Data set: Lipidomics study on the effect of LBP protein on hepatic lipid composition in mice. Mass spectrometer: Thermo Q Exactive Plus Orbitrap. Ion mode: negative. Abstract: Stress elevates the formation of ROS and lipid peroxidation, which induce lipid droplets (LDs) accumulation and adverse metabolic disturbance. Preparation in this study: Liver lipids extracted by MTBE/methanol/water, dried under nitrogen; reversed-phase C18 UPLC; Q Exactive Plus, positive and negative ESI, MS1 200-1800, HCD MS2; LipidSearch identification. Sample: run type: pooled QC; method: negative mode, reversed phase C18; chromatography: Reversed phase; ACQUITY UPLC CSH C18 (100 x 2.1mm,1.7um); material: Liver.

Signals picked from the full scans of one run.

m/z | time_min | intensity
1055.733 | 12.07 | 3.8e5
596.563 | 12.07 | 3.5e5
751.580 | 12.07 | 2.7e5
801.625 | 12.07 | 2.6e5
797.412 | 12.07 | 2.3e5
1207.805 | 12.07 | 2.3e5
795.411 | 12.07 | 2.0e5
740.522 | 12.07 | 1.5e5
794.413 | 12.07 | 1.5e5
791.413 | 12.07 | 1.1e5
904.143 | 12.07 | 1.1e5
888.672 | 12.07 | 1.0e5
261.134 | 12.07 | 9.4e4
779.417 | 12.07 | 9.1e4
387.114 | 12.07 | 9.0e4
328.236 | 12.07 | 8.5e4
886.554 | 12.07 | 7.9e4
642.551 | 12.09 | 2.3e5
361.163 | 12.09 | 1.6e5
616.545 | 12.09 | 1.3e5
315.254 | 12.09 | 8.9e4
993.651 | 12.11 | 3.7e5
763.610 | 12.11 | 3.5e5
967.635 | 12.11 | 3.3e5
1048.738 | 12.11 | 3.1e5
722.631 | 12.11 | 1.3e5
812.539 | 12.11 | 1.1e5
1035.623 | 12.11 | 1.0e5
229.025 | 12.11 | 8.9e4
257.939 | 12.11 | 8.5e4
309.173 | 12.11 | 8.0e4
889.619 | 12.13 | 9.2e4
1061.640 | 12.13 | 7.9e4
686.586 | 12.16 | 5.5e5
912.674 | 12.16 | 3.0e5
876.680 | 12.16 | 2.9e5
713.605 | 12.16 | 1.5e5
833.617 | 12.16 | 9.3e4
735.560 | 12.18 | 1.1e6
1189.765 | 12.18 | 8.3e5
